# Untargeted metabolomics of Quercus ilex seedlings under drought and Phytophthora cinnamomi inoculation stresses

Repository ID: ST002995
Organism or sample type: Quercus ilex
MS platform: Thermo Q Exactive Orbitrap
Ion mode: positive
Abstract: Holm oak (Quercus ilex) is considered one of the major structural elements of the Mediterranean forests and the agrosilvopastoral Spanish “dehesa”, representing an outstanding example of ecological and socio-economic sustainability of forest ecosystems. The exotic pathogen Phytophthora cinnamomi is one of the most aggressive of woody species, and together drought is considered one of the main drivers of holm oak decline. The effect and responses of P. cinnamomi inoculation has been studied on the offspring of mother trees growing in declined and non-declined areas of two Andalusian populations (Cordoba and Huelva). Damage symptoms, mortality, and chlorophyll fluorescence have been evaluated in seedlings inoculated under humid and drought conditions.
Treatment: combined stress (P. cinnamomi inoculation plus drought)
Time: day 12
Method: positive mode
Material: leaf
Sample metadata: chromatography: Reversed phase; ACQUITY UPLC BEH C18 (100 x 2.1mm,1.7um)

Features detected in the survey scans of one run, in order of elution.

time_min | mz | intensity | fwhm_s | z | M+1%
7.08 | 631.2009 | 2.0e6 | 3 | - | -
7.08 | 227.1637 | 1.6e6 | 16 | - | -
7.08 | 483.2194 | 1.5e6 | 4 | - | -
7.08 | 137.1322 | 1.4e6 | 4 | - | -
7.08 | 653.1828 | 1.3e6 | 4 | - | -
7.08 | 497.2367 | 1.1e6 | 7 | - | -
7.08 | 555.1100 | 9.9e5 | 4 | - | -
7.08 | 272.2215 | 8.4e5 | 3 | - | -
7.09 | 363.3098 | 4.1e6 | 3 | 1 | 20
7.09 | 291.2678 | 9.2e5 | 3 | - | -
7.09 | 345.2994 | 9.1e5 | 3 | - | -
7.09 | 327.2888 | 8.0e5 | 3 | - | -
7.11 | 543.2403 | 8.2e6 | 4 | 1 | 25
7.11 | 637.2823 | 9.9e5 | 4 | - | -
7.11 | 235.0936 | 8.0e5 | 3 | - | -
7.12 | 401.2867 | 4.9e6 | 4 | 1 | 21
7.12 | 221.1532 | 4.2e6 | 3 | 1 | 15
7.12 | 209.1144 | 2.2e6 | 4 | - | -
7.12 | 393.1877 | 2.2e6 | 3 | - | -
7.12 | 243.1352 | 1.9e6 | 3 | - | -
7.12 | 187.1325 | 9.8e5 | 4 | - | -
7.13 | 351.1408 | 3.4e6 | 4 | - | -
7.13 | 191.1037 | 1.8e6 | 3 | - | -
7.13 | 833.2979 | 1.0e6 | 2 | - | -
7.13 | 236.0711 | 8.3e5 | 4 | - | -
7.15 | 399.2710 | 8.0e6 | 4 | 1 | 22
7.15 | 214.0893 | 2.0e6 | 523 | - | -
7.15 | 115.0384 | 1.6e6 | 3 | - | -
7.15 | 133.0483 | 1.5e6 | 2 | - | -
7.16 | 323.2575 | 1.2e6 | 3 | - | -
7.16 | 341.2680 | 8.6e5 | 3 | - | -
7.16 | 265.1428 | 8.0e5 | 5 | - | -
7.17 | 145.0493 | 7.9e6 | 5 | 1 | 8
7.17 | 516.1278 | 7.6e6 | 5 | 1 | 25
7.17 | 151.1114 | 7.6e6 | 5 | 1 | 9
7.17 | 127.0387 | 7.0e6 | 5 | 1 | 8
7.17 | 259.0808 | 6.9e6 | 3 | - | -
7.17 | 283.1535 | 6.9e6 | 3 | 1 | 15
7.17 | 614.3160 | 5.4e6 | 3 | 1 | 32
7.17 | 133.0491 | 5.4e6 | 2 | - | -
